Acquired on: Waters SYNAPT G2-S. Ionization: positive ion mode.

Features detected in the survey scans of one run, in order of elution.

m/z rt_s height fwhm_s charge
631.1099 1154 8.9e2 127 -
505.1068 1154 8.3e2 25 -
315.1779 1154 5.9e2 156 -
402.3615 1154 5.7e2 20 -
428.3686 1154 5.2e2 49 -
763.2245 1159 1.2e3 115 -
708.1282 1159 7.4e2 123 -
349.3290 1159 6.0e2 144 -
181.1576 1159 5.1e2 29 -
831.6714 1163 7.9e2 62 -
358.0682 1163 7.9e2 79 -
454.6028 1163 6.6e2 132 -
710.1936 1163 5.8e2 29 -
400.9878 1163 4.6e2 41 -
329.1937 1163 4.3e2 29 -
500.1545 1163 3.6e2 49 -
305.1866 1163 3.5e2 37 -
543.1313 1168 8.6e2 86 -
753.2359 1168 7.7e2 206 -
325.2122 1168 7.3e2 44 -
328.2074 1168 5.5e2 61 -
632.1111 1168 4.8e2 41 -
779.1482 1171 2.2e3 164 -
781.1567 1171 8.4e2 32 -
399.3591 1171 6.1e2 98 -
782.1415 1171 5.5e2 41 -
732.5433 1171 5.4e2 42 -
533.3484 1171 5.3e2 53 -
516.5380 1171 4.7e2 46 -
753.4756 1171 4.0e2 29 -
711.2087 1171 4.0e2 36 -
373.2191 1171 3.9e2 29 -
723.5074 1176 1.4e3 99 -
577.3694 1176 8.2e2 136 -
416.0396 1176 8.1e2 29 -
347.3131 1176 7.2e2 275 -
326.9611 1176 6.4e2 42 -
600.4698 1176 6.4e2 152 -
696.6415 1176 5.8e2 71 -
311.2697 1176 4.6e2 24 -
753.2255 1176 4.6e2 41 -
564.6049 1176 3.9e2 57 -
459.3081 1176 3.6e2 44 -
323.1962 1179 1.3e3 243 -
468.5806 1179 6.2e2 186 -
615.1783 1179 5.1e2 73 -
188.1284 1179 5.1e2 37 -
179.1529 1179 4.5e2 32 -
696.4372 1179 4.5e2 78 -
792.6842 1179 3.9e2 20 -
284.2943 1179 3.4e2 64 -
219.1872 1183 1.3e3 235 -
250.1909 1183 7.8e2 135 -
696.6512 1183 7.2e2 53 -
193.1449 1183 6.9e2 428 -
818.6664 1183 6.6e2 29 -
370.3856 1183 5.1e2 156 -
297.2958 1183 4.1e2 78 -
212.2373 1188 2.3e3 365 -
459.2754 1188 9.4e2 99 -
119.0881 1188 7.4e2 86 -
290.2081 1188 5.2e2 57 -
805.4186 1188 5.0e2 42 -
633.1061 1188 4.5e2 32 -
313.2743 1188 3.4e2 20 -
752.2455 1191 1.4e3 50 -
452.6078 1191 7.2e2 90 -
731.1299 1191 7.1e2 118 -
668.6104 1191 7.0e2 37 -
244.7870 1191 6.5e2 164 -
827.6503 1191 5.1e2 45 -
687.4359 1191 4.3e2 44 -
441.3179 1191 4.0e2 71 -
307.2017 1196 9.8e2 61 -
182.1734 1196 7.7e2 245 -
354.2847 1196 6.0e2 123 -
709.4472 1196 5.7e2 86 -
632.1136 1196 5.6e2 53 -
603.5315 1196 5.2e2 41 -
327.0801 1196 4.4e2 45 -
540.4444 1196 4.1e2 41 -
239.1463 1196 3.9e2 32 -
563.4994 1196 3.7e2 44 -
846.6451 1196 3.7e2 61 -
144.1017 1200 7.3e2 25 -
413.2648 1200 6.7e2 177 -
788.6004 1200 6.5e2 41 1
298.3463 1200 6.5e2 316 -
752.6401 1200 5.8e2 57 -
505.1029 1200 5.3e2 54 -
334.6932 1200 5.2e2 57 -
270.2167 1200 5.1e2 29 -
709.1272 1200 4.2e2 42 -
461.1948 1200 4.1e2 66 -
367.1567 1200 3.9e2 29 -
369.4272 1205 7.1e2 61 -
479.2739 1205 6.4e2 41 -
808.7332 1205 5.3e2 32 -
308.2333 1205 5.2e2 90 -
731.5316 1205 4.3e2 34 -
118.0865 1208 8.4e3 86 -
318.7190 1208 7.2e2 250 -
343.0146 1208 6.3e2 50 -
304.7425 1208 5.4e2 74 -
611.3532 1208 5.3e2 57 -
431.3904 1208 5.1e2 65 -
633.1152 1208 5.0e2 24 -
322.1332 1208 4.4e2 25 -
472.5750 1208 4.0e2 49 -
240.2057 1208 3.9e2 54 -
429.3001 1208 3.5e2 34 -
470.5768 1212 6.5e2 196 -
322.7132 1212 6.4e2 218 -
355.2181 1212 5.4e2 41 -
839.6205 1212 4.9e2 20 -
331.1501 1212 4.3e2 74 -
329.1932 1212 3.5e2 25 -
151.0973 1212 3.3e2 20 -
347.1818 1217 1.5e3 78 -
129.1024 1217 7.5e2 69 -
665.4221 1217 7.5e2 177 -
813.6307 1217 5.3e2 36 -
523.4716 1217 5.2e2 57 -
456.5997 1217 3.9e2 25 -
706.1315 1220 1.7e3 86 -
613.1894 1220 1.3e3 42 -
763.2080 1220 7.4e2 42 -
246.7840 1220 6.8e2 189 -
717.3619 1220 6.3e2 106 -
457.3020 1220 6.2e2 98 -
567.3282 1220 6.0e2 61 -
781.1569 1220 5.9e2 41 -
810.7499 1220 4.9e2 57 -
665.4554 1220 4.2e2 37 -
315.1768 1220 3.5e2 41 -
170.1293 1225 1.2e3 37 -
489.3204 1225 8.5e2 69 -
816.6453 1225 7.0e2 164 -
336.6900 1225 6.8e2 237 -
831.6785 1225 6.7e2 42 -
311.2028 1225 6.1e2 37 -
389.3957 1225 4.9e2 148 -
570.4538 1225 4.8e2 22 -
635.3890 1225 4.7e2 37 -
644.4973 1225 4.3e2 32 -
614.4813 1225 4.2e2 69 -
773.5741 1225 4.1e2 45 -
679.4411 1225 3.5e2 20 -
479.6247 1225 3.5e2 50 -
752.2225 1228 1.2e3 29 -
341.3519 1228 7.3e2 172 -
417.0302 1228 5.9e2 36 -
703.4168 1228 5.4e2 44 -
561.3666 1228 5.4e2 45 -
848.7711 1228 5.2e2 42 -
233.1643 1228 4.4e2 50 -
628.4961 1228 4.3e2 34 -
311.2684 1228 4.1e2 34 -
749.5158 1228 3.7e2 41 -
796.7314 1228 3.6e2 29 -
696.4300 1228 3.5e2 32 -
517.3427 1233 6.3e2 127 -
452.6061 1233 6.0e2 144 -
212.1642 1233 5.5e2 41 -
523.3043 1233 5.1e2 86 -
753.4743 1233 4.1e2 37 -
144.9283 1233 3.5e2 37 -
379.1915 1233 3.5e2 32 -
668.6101 1237 7.4e2 49 -
260.7605 1237 6.1e2 128 -
338.6867 1237 6.0e2 127 -
334.6920 1237 5.3e2 32 -
375.3433 1237 4.0e2 45 -
226.1439 1237 3.9e2 57 -
287.7795 1237 3.8e2 37 -
399.3546 1240 5.4e2 29 -
571.2692 1240 4.9e2 37 -
305.1850 1240 4.3e2 32 -
699.4022 1240 3.8e2 32 -
153.0905 1240 3.6e2 37 -
787.5930 1245 8.5e2 160 -
504.1058 1245 6.4e2 37 -
786.6036 1245 5.8e2 49 -
238.1801 1245 5.7e2 54 -
399.2453 1245 5.4e2 34 -
564.6015 1245 4.5e2 29 -
188.1282 1245 4.1e2 49 -
104.1071 1249 2.4e3 57 -
231.2512 1249 1.4e3 230 -
750.5626 1249 9.2e2 50 -
845.7070 1249 8.6e2 32 -
673.3374 1249 8.4e2 181 -
841.6525 1249 5.5e2 66 -
655.3806 1249 5.1e2 49 -
503.3027 1249 4.5e2 54 -
629.3200 1249 4.4e2 32 -
223.0636 1249 4.3e2 122 -
751.5655 1254 8.5e2 62 -
836.2535 1254 7.2e2 25 -
792.6659 1254 6.8e2 62 -
